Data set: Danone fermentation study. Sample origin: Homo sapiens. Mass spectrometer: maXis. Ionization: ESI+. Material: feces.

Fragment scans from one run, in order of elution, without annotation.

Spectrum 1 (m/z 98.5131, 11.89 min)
- dominant, >30%: 87.006,96.010
- intermediate, 10-30%: 80.972,88.953,97.012

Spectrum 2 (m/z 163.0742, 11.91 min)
- dominant, >30%: 163.076
- intermediate, 10-30%: 105.034
- minor, <10%: 116.971,127.981,135.043,137.070,139.982

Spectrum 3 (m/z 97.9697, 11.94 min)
- dominant, >30%: 86.006,96.011
- intermediate, 10-30%: 74.950,80.972,86.990,87.012

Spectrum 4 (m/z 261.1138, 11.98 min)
- dominant, >30%: 261.111
- intermediate, 10-30%: 219.881
- minor, <10%: 155.979,170.981,178.918,178.942,190.964,207.143,222.864,238.873,243.163,249.040,252.920

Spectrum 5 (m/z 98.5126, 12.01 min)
- dominant, >30%: 87.003,96.010
- intermediate, 10-30%: 86.008,88.005,88.955

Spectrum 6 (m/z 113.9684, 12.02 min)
- dominant, >30%: 90.947
- intermediate, 10-30%: 100.947,108.959
- minor, <10%: 74.935

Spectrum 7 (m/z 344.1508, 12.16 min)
- dominant, >30%: 163.076
- intermediate, 10-30%: 105.036,164.082
- minor, <10%: 106.037,149.058,249.078,282.961

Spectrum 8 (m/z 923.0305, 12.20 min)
- dominant, >30%: 565.962,677.977,789.992
- intermediate, 10-30%: 247.932,250.915,256.966,321.928,341.932,433.945,453.945,790.988
- minor, <10%: 167.940,245.933,319.939,431.944,451.953,657.967,678.977

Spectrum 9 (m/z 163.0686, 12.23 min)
- dominant, >30%: 105.035
- intermediate, 10-30%: 118.049,119.000,120.968,153.051
- minor, <10%: 119.976,147.063

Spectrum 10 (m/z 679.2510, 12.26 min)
- dominant, >30%: 337.105,365.136
- intermediate, 10-30%: 366.142
- minor, <10%: 149.061,163.079,243.076,338.107,340.121,365.092,366.096,420.788,439.712,449.800,480.077,594.839,609.683,622.340,661.133

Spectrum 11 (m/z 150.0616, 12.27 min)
- dominant, >30%: 105.033,150.066
- intermediate, 10-30%: 106.035
- minor, <10%: 85.928,99.950,131.930,144.981

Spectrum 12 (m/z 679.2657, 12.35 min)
- dominant, >30%: 337.107,365.137
- intermediate, 10-30%: 338.110,366.139,484.329,574.992
- minor, <10%: 365.057,367.146,378.836,409.907,411.014,428.052,511.040,515.749,531.859,542.749,555.297,588.184

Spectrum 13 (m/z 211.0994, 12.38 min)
- dominant, >30%: 149.059
- intermediate, 10-30%: 105.032,150.064,170.917
- minor, <10%: 91.936,144.000,184.939,185.084,192.970

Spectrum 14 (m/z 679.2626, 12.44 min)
- dominant, >30%: 337.104,365.134
- intermediate, 10-30%: 338.110,366.138
- minor, <10%: 365.092,368.441,404.793,404.995,434.039,473.490,505.213,510.019,526.264,541.360,553.698,604.981,609.859,658.849

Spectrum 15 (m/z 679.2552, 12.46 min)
- dominant, >30%: 337.106,365.137
- intermediate, 10-30%: 338.110,366.140
- minor, <10%: 149.056,306.856,309.816,364.959,366.090,392.015,440.816,467.344,473.968,587.595,590.787,607.670,645.531

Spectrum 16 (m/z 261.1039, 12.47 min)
- dominant, >30%: 105.032,189.161,214.919,233.085,236.918,249.020
- intermediate, 10-30%: 202.050,254.884

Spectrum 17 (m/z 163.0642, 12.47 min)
- dominant, >30%: 105.032
- intermediate, 10-30%: 98.962,111.984,117.982,121.950,124.091,139.967,141.056,144.049

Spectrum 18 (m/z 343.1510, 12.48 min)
- dominant, >30%: 163.076
- intermediate, 10-30%: 105.035,164.079

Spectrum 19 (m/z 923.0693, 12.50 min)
- dominant, >30%: 247.933,565.963,677.976,789.991
- intermediate, 10-30%: 229.922,245.936,250.911,319.931,321.929,341.936,433.940,453.949,545.958,678.965,790.993
- minor, <10%: 431.949,543.960,657.967

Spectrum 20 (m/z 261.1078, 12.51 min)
- dominant, >30%: 261.112
- intermediate, 10-30%: 255.928
- minor, <10%: 154.996,183.098,190.947,192.011,197.036,205.157,208.867,213.983,238.924,258.883

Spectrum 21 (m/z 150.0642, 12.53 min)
- dominant, >30%: 105.034,150.065
- minor, <10%: 90.903,106.038,128.014,131.931

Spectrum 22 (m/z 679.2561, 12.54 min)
- dominant, >30%: 337.107,365.137
- intermediate, 10-30%: 366.135
- minor, <10%: 255.035,338.116,364.072,367.138,449.225,467.015,499.742,507.208

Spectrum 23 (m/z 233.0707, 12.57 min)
- dominant, >30%: 105.034,179.002,197.014,215.018
- intermediate, 10-30%: 84.959,95.048,107.037,156.000,161.134,174.974,181.950,191.039,194.950,200.054,209.047,211.933,212.950

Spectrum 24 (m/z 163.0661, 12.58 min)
- dominant, >30%: 105.033,139.985
- intermediate, 10-30%: 74.953,92.946,95.950,104.988,114.972,118.999,135.106,158.967

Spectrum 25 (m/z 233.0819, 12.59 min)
- dominant, >30%: 233.082
- intermediate, 10-30%: 105.032
- minor, <10%: 74.952,105.134,160.987,178.999,194.035,197.012,204.035,209.061,211.941,215.031

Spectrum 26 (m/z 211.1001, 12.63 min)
- dominant, >30%: 105.032,149.059
- intermediate, 10-30%: 190.004
- minor, <10%: 79.055,105.050,106.040,129.979,134.106,137.126,150.997,172.952,188.928,192.944

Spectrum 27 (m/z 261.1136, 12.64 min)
- dominant, >30%: 261.111
- intermediate, 10-30%: 174.956
- minor, <10%: 105.024,167.170,172.011,208.989,219.050,238.939

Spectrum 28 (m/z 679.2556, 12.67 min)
- dominant, >30%: 337.108,365.135
- intermediate, 10-30%: 338.108,366.142
- minor, <10%: 79.026,338.071,363.927,366.072,401.867,447.885,509.702,519.940,567.776,581.790,592.211,598.705,636.937,668.255

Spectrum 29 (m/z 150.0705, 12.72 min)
- dominant, >30%: 105.034
- intermediate, 10-30%: 88.013,95.049,106.040,122.020,128.021,146.030,146.971
- minor, <10%: 77.036

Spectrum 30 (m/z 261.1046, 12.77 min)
- dominant, >30%: 77.039,150.913,162.092,182.996,190.967,215.024,241.023,245.925

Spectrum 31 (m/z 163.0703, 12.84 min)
- dominant, >30%: 105.035
- minor, <10%: 131.037,139.981

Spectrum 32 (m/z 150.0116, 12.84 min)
- dominant, >30%: 105.035,150.015
- intermediate, 10-30%: 108.994,131.997
- minor, <10%: 77.040,133.932

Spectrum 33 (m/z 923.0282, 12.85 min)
- dominant, >30%: 247.933,677.977,789.992
- intermediate, 10-30%: 248.915,321.929,433.942,453.949,545.962,565.961,678.981
- minor, <10%: 229.923,245.938,319.933,339.938,341.935,543.953,657.968,791.004

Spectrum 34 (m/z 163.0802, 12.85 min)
- dominant, >30%: 105.032,163.077
- intermediate, 10-30%: 84.963,138.054
- minor, <10%: 119.001,123.042,130.046,139.022,143.959

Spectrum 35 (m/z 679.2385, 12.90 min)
- dominant, >30%: 337.105,365.136
- intermediate, 10-30%: 366.138
- minor, <10%: 240.888,338.114,344.156,367.140,470.943,484.811,546.160,585.347,592.954,652.917

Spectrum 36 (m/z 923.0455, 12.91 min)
- dominant, >30%: 565.964,677.975,789.992
- intermediate, 10-30%: 229.919,245.939,246.923,247.932,248.916,250.917,321.933,433.943,453.946,545.962,678.978,790.992
- minor, <10%: 319.935,411.936,454.939

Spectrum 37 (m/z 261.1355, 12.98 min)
- dominant, >30%: 173.994,188.940,196.905,197.009,213.027,214.922,219.090,221.069,233.032,238.877
